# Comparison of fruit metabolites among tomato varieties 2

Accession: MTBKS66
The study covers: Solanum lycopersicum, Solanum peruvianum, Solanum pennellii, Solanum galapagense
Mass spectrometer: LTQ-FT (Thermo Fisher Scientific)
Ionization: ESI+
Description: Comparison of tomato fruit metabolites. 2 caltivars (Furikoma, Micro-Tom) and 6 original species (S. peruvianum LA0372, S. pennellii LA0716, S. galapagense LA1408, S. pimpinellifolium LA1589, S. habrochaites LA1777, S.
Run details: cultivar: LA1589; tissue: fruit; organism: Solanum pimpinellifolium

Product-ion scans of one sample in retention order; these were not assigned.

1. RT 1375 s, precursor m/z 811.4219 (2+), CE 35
308.1782 2
665.7854 2
666.5505 12
679.7937 12
680.4781 45
681.4119 3
722.8776 11
723.5960 3
728.0622 3
736.9466 100
737.9177 6
788.5845 20
793.7131 9
802.1856 4
994.4495 2
995.5252 2
1065.5098 4
1066.4973 6
1067.5553 2
1164.4445 8
1165.5508 14
1166.4891 6
1222.5186 6
1223.5773 2

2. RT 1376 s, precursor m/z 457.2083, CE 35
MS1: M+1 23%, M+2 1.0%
133.1210 6
191.1474 31
209.0377 19
403.0502 3
421.0598 23
438.9449 100

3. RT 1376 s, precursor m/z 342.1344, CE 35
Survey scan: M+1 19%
147.0301 3
204.2113 4
205.0898 14
222.1046 100
283.1756 2
324.3297 8
325.1273 52

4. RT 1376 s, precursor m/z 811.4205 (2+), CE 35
308.2575 3
439.1606 2
666.2112 10
666.8380 4
671.5776 3
680.2475 45
681.0198 18
722.9747 17
728.1266 5
736.8472 100
737.6041 26
788.5584 21
793.7151 10
794.5843 3
801.9648 2
994.5839 3
995.4908 4
1065.5256 5
1066.5204 7
1067.6699 3
1164.5588 6
1165.5464 20
1166.5304 6
1221.5823 3
1222.5377 9
1223.7325 2

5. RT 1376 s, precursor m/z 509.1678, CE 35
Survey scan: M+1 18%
175.9719 10
209.1782 16
219.1522 9
231.1940 11
245.1066 12
282.2036 11
290.1624 12
291.1809 11
297.3526 9
321.7608 14
326.3930 40
327.2140 32
329.2371 28
337.0109 16
346.3212 18
352.9431 9
354.1898 14
367.1507 11
373.0633 10
387.8147 12
405.1179 13
411.1926 15
419.1780 16
423.1579 100
432.3278 18
448.1955 9
455.2687 15
464.4969 11
465.2471 25
473.0226 34
481.3212 11
490.3705 19
491.2043 99
492.1607 12
496.6701 20
499.8489 22

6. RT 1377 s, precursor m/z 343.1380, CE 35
147.1782 3
148.1714 3
204.0758 4
205.1044 17
206.1050 16
222.0974 79
223.0887 100
284.1456 3
307.1193 4
325.2631 17
326.1355 92

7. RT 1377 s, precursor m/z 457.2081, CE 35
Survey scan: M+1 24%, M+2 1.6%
191.1886 35
209.1298 20
403.0091 3
420.9252 24
438.9143 100

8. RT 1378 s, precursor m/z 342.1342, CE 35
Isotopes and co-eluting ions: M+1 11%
147.1929 4
177.1502 2
204.0713 4
205.1521 16
222.1153 100
283.2046 3
324.1845 5
325.1457 59

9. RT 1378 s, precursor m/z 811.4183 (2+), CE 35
666.2171 13
666.9563 4
680.2105 50
680.9951 17
722.8169 10
723.4634 6
728.1790 5
736.7566 100
737.4623 34
788.2892 13
788.9427 6
793.2653 4
793.8937 7
802.0871 4
994.4619 2
995.3972 3
1065.4336 5
1066.4260 6
1067.4597 2
1137.5552 2
1164.4688 8
1165.4988 19
1166.5640 4
1221.5929 4
1222.5326 7
1223.5476 3

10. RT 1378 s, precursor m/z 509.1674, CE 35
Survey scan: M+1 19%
188.2170 6
217.1944 6
219.1290 6
235.1010 7
258.9617 16
261.3039 15
285.3536 6
317.3138 6
327.0422 9
329.2625 7
346.3292 9
347.3899 14
352.0406 7
363.1805 9
365.1764 9
365.7767 13
369.3633 12
379.2410 12
390.9745 6
396.2251 8
405.2622 13
423.2977 44
427.4625 32
428.1931 10
435.8507 14
437.1307 8
439.4507 9
448.3975 8
454.7473 9
455.4399 8
456.6610 14
465.0151 21
473.3650 21
478.9492 22
481.2291 15
491.1285 100

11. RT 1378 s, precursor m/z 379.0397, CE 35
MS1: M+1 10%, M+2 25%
309.9988 28
310.9630 100

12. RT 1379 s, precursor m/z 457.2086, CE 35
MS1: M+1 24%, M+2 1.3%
137.1107 3
173.1692 5
191.2253 41
209.1790 31
377.1741 3
402.8558 3
420.9317 21
438.4480 10
439.0853 100

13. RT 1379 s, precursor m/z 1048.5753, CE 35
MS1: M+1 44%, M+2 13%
412.4128 3
430.4850 2
916.5730 4
1030.4775 100
1031.5334 2

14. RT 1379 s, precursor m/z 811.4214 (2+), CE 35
308.1452 3
456.4108 2
538.3592 2
666.3517 18
680.2485 48
680.9659 16
722.9543 16
728.1490 7
736.7981 100
737.4860 35
788.3371 19
789.0390 7
793.2979 5
794.0806 10
802.1003 3
994.3574 2
995.2979 3
1065.4352 5
1066.4651 9
1164.5139 10
1165.5256 20
1166.4857 9
1221.4028 4
1222.5376 9
1223.5463 3

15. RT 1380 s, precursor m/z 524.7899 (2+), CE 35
184.1093 22
218.2197 14
259.1262 35
269.1929 15
271.1765 27
287.4082 15
289.1476 27
295.2523 19
301.0261 17
303.7848 18
313.7167 18
325.1823 19
335.0430 25
342.5495 43
343.3823 41
349.0416 21
359.1140 17
361.0350 16
362.1912 23
363.2852 15
381.1359 19
401.3768 15
434.2660 19
443.3012 25
459.5815 15
471.3263 33
481.3497 91
484.1466 17
488.2747 37
488.9120 53
506.2745 100
507.2108 44
510.8795 15
513.7237 25
554.1559 14
743.2259 14

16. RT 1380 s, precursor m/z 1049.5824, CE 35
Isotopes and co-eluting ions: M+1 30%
917.4800 3
1031.5066 100

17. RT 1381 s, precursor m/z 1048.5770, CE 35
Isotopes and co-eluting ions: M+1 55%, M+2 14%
412.4011 2
430.3721 2
916.4861 3
1030.4711 100
1031.5474 4

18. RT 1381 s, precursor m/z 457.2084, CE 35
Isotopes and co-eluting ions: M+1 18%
158.9416 4
162.9403 4
184.1852 3
191.0394 15
195.0070 4
203.1078 2
209.1983 60
231.1820 4
257.2870 3
261.3080 8
275.3438 4
281.1919 10
282.1917 6
294.8933 5
302.3619 11
317.1737 12
323.2577 7
355.0667 6
356.3093 3
365.2155 10
367.1592 5
368.4294 4
379.2801 4
383.3700 16
387.0294 2
388.9020 2
394.7556 3
413.1387 2
413.9236 5
420.3023 6
422.2165 2
430.3201 8
439.0860 100
440.3293 20
445.8077 9

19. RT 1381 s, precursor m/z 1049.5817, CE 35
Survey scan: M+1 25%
413.4410 2
917.5472 4
1031.5195 100

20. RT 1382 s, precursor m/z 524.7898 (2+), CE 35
211.2493 13
222.9383 15
257.1066 13
259.2930 41
269.2174 17
274.1959 15
283.1466 15
291.0715 12
309.4045 14
341.2832 12
342.1996 22
343.0078 13
345.1545 18
349.0647 18
359.2199 52
361.4210 13
362.8300 36
381.0188 16
382.3588 12
388.8909 18
395.2910 21
400.1575 15
427.4287 13
433.6724 17
434.7537 46
438.9269 13
453.4046 23
470.2012 37
481.3184 68
484.7713 12
488.6568 49
489.5742 18
506.2713 100
507.3135 82
733.0450 24
741.0639 17

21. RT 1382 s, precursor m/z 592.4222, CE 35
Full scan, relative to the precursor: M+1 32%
255.2654 12
574.4216 100
575.4808 5

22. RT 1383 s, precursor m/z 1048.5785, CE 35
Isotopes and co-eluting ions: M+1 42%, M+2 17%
412.4595 3
430.4677 3
916.5997 4
1030.5264 100
1031.4591 4

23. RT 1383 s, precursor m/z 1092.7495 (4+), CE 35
1003.7695 4
1021.1228 5
1031.9409 6
1036.3966 6
1046.3365 5
1048.9185 5
1050.9576 6
1051.6104 10
1053.4226 13
1055.9807 16
1057.7109 12
1060.2361 28
1063.9823 6
1064.6213 29
1065.3871 4
1284.9973 5
1326.5248 6
1330.5358 4
1343.2980 7
1347.5026 5
1364.4088 9
1365.2355 5
1367.1029 4
1370.4691 4
1372.1158 5
1375.5623 22
1376.5061 5
1380.9154 9
1381.5420 37
1403.8062 4
1407.2861 5
1413.3207 25
1414.0098 11
1418.5792 8
1419.2020 100
1422.9911 4

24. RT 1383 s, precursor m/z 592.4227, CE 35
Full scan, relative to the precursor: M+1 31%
255.2163 12
574.4312 100
575.3661 6

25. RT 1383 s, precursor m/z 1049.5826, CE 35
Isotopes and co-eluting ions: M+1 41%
917.6427 3
1031.4937 100

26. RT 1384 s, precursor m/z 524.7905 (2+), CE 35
159.2104 6
241.2977 4
257.3005 4
258.2491 5
259.2088 14
271.5289 3
273.2368 8
275.2106 4
282.3057 4
285.1360 5
301.1017 5
342.3388 4
343.2599 7
350.4531 4
359.1982 8
362.2596 4
363.3375 14
371.4156 5
377.3038 4
387.3065 16
403.2027 6
412.6487 4
413.5398 3
435.0074 5
443.7252 9
460.2519 19
480.5056 6
481.3492 41
488.1603 14
506.2314 100
507.2117 37
508.3137 4
515.5218 14
557.9356 4
574.2003 5
611.2321 5

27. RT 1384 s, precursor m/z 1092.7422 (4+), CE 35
1027.5732 6
1035.3618 3
1036.1110 5
1044.8651 3
1046.8658 5
1048.6287 6
1051.3054 7
1053.1743 9
1055.6160 17
1057.0516 6
1057.7615 13
1060.0566 19
1064.5320 27
1305.8613 3
1309.7976 3
1332.2592 3
1337.8932 4
1341.0469 4
1347.7034 3
1353.0424 6
1355.6013 4
1357.1035 5
1358.6785 3
1360.5155 3
1363.9539 5
1364.8538 5
1369.3563 10
1375.2421 7
1376.2582 5
1381.2010 42
1385.7683 3
1407.3448 5
1409.5043 6
1413.0229 23
1418.3184 3
1419.0071 100

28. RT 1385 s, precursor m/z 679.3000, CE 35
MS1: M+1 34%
401.2246 4
464.2496 15
490.1797 12
508.1000 9
522.1373 46
603.2715 5
611.2333 6
619.1622 4
629.2050 11
643.1547 19
647.1634 100
661.0980 5

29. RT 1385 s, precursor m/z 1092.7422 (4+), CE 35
923.4259 4
951.4722 5
1010.2793 4
1027.2429 8
1031.7424 4
1036.0452 8
1048.7085 5
1051.1985 5
1052.7617 15
1055.4396 25
1057.1404 24
1059.8430 22
1064.2617 25
1266.1367 4
1295.6948 4
1315.8622 5
1330.1395 4
1337.3213 11
1338.0455 5
1343.3654 6
1346.5532 5
1356.1132 5
1366.8138 4
1369.0706 16
1371.4877 14
1374.6161 4
1375.2985 6
1380.8491 31
1397.9799 4
1400.7662 7
1403.5453 9
1406.8663 4
1409.3035 6
1412.6423 22
1418.4447 100
1419.1284 14

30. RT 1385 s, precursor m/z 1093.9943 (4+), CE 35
1025.2129 5
1032.4934 8
1036.6140 5
1048.9226 8
1051.4469 4
1053.4399 6
1054.0537 7
1056.0807 18
1057.7314 7
1058.3688 6
1060.5017 37
1061.3080 6
1064.9390 29
1319.3467 4
1328.8214 5
1332.6584 6
1338.4032 5
1344.1758 5
1353.4109 7
1359.8390 4
1361.3973 4
1364.1500 8
1369.8605 6
1370.6484 7
1375.5823 5
1376.2198 15
1381.7388 42
1386.6141 5
1404.8715 7
1407.6899 7
1409.8969 5
1413.6382 28
1414.6207 6
1418.8983 7
1419.5587 100
1420.4342 10

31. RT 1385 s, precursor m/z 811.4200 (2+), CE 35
308.2746 4
439.1631 3
456.2791 4
538.2090 2
666.2361 13
666.9990 5
671.2497 3
680.2421 56
680.9841 17
722.8217 10
723.6589 8
728.0258 7
728.7363 2
736.7753 100
737.4792 39
780.3152 3
788.3111 13
788.9647 7
793.5543 9
794.5012 4
802.0361 5
994.4184 3
995.3935 3
1065.6476 7
1066.5380 6
1067.3191 3
1164.5751 8
1165.5348 19
1166.4453 6
1221.4176 3
1222.4681 11
1223.6990 4
1359.5331 2

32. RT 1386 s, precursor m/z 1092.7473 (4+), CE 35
948.8231 3
1015.2618 3
1031.8167 6
1032.4888 4
1035.4419 4
1036.5779 4
1048.6764 3
1053.1656 18
1055.9829 15
1057.3464 15
1059.9561 40
1064.4714 42
1260.3066 3
1275.2678 3
1294.5903 3
1296.2462 4
1301.9639 3
1312.6216 3
1332.2821 3
1347.7561 3
1352.5278 5
1353.3309 3
1356.2198 5
1363.7681 5
1365.7086 3
1369.0521 5
1369.8950 3
1375.4753 25
1381.1844 40
1385.7156 6
1406.9532 7
1407.9515 3
1409.6237 5
1412.8413 14
1413.5425 9
1418.9683 100

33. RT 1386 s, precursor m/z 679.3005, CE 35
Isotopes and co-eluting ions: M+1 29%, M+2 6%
315.2161 3
401.2001 5
464.2487 17
490.2780 14
508.1004 8
522.1509 54
526.1551 2
603.1589 5
611.1268 7
619.2446 3
629.1835 15
643.1677 32
647.2009 100
661.1796 7

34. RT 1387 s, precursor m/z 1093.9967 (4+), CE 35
1028.1560 4
1032.5043 8
1036.6519 6
1048.9895 3
1051.8950 8
1053.6304 10
1056.3900 15
1057.6519 13
1058.4976 4
1060.5557 23
1064.8219 33
1305.4413 3
1337.2865 3
1338.1116 3
1348.3817 4
1358.0240 4
1359.2719 4
1362.8092 5
1363.7740 4
1364.9365 5
1370.2543 9
1370.8938 4
1372.6173 3
1375.9508 15
1376.7462 4
1381.6232 27
1382.3132 4
1386.1631 3
1398.4598 3
1401.0304 3
1402.8638 4
1408.0239 4
1410.0173 3
1413.5000 23
1414.2140 9
1419.5262 100

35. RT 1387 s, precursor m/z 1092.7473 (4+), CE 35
1015.8459 7
1018.8846 6
1022.7263 6
1043.8274 3
1048.6019 9
1050.8451 8
1052.8457 12
1055.3771 20
1057.1475 17
1059.9142 14
1064.1117 20
1108.6908 3
1271.5718 3
1284.7810 4
1321.5347 3
1337.3446 7
1343.1394 8
1346.9341 3
1353.3337 3
1358.0828 4
1362.5995 4
1363.8702 9
1366.9574 3
1368.9620 10
1372.7698 4
1374.9120 31
1380.7806 35
1385.6021 4
1400.3546 8
1402.0287 6
1403.7128 3
1408.1958 4
1409.0500 7
1412.5992 17
1418.4816 100
1419.4160 12

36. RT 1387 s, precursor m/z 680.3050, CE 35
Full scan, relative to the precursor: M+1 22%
464.2333 5
465.2770 17
490.2568 4
491.2237 12
508.0366 2
509.1228 8
522.1581 15
523.2242 57
527.0806 2
588.2711 3
604.1162 4
612.2734 9
620.0910 4
629.6823 2
630.2838 12
644.1912 40
648.1364 100
662.2598 10
663.2254 2

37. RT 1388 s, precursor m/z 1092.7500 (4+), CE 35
1018.1646 4
1023.4192 5
1029.0422 5
1031.8777 4
1036.2584 4
1039.8949 4
1044.1272 8
1048.7661 6
1053.2091 15
1054.9985 4
1055.9968 10
1057.4767 20
1060.0331 44
1060.7941 5
1064.4075 20
1315.5233 4
1343.2362 4
1346.8154 4
1352.9279 4
1363.9520 10
1364.8201 5
1369.0072 5
1369.6561 8
1371.8058 3
1375.4016 30
1381.1522 47
1385.8822 4
1390.4686 4
1397.5277 4
1400.7244 4
1403.9108 3
1407.4069 9
1409.7660 8
1413.0861 21
1418.8827 100
1419.8876 4

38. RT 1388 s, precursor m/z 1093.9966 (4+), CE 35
1027.9430 4
1029.5327 6
1032.3611 5
1047.0638 6
1049.4207 8
1051.6313 10
1053.2334 6
1053.8900 6
1056.0906 20
1057.6604 13
1058.2820 4
1059.9597 9
1060.6438 35
1064.9077 32
1319.0018 4
1322.6360 5
1332.4630 7
1338.1761 5
1343.7806 4
1348.2091 5
1352.5958 4
1353.4427 4
1359.3451 8
1365.0654 6
1369.8418 6
1376.0406 21
1380.3894 4
1381.6710 40
1382.3334 9
1385.3915 4
1408.2745 8
1409.9972 5
1413.5763 19
1418.9241 6
1419.6053 100
1420.7114 4

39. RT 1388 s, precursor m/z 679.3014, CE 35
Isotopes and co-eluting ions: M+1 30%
337.1663 3
371.1592 2
372.9811 2
401.1249 4
464.2614 19
476.2505 2
490.1879 16
508.0230 10
522.1559 79
526.1537 4
587.2841 2
603.2372 5
611.1225 7
619.1660 4
629.1804 14
643.1605 46
647.1848 100
661.0989 10

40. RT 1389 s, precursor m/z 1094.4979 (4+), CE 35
1024.3286 3
1025.6350 3
1028.1516 5
1029.9012 3
1032.5477 6
1036.4531 4
1049.4061 5
1052.0334 7
1053.7389 12
1056.4121 17
1057.6343 7
1058.4113 10
1060.2466 4
1060.8754 32
1065.1771 24
1333.0573 4
1338.3116 4
1342.4335 4
1359.6488 5
1364.9225 4
1365.5416 4
1370.4745 9
1372.5444 4
1375.9805 11
1376.6791 11
1381.9188 30
1382.6177 14
1386.1340 3
1404.7186 3
1408.0438 5
1408.6940 3
1410.3774 4
1413.9083 24
1414.6754 6
1419.3202 16
1420.0577 100
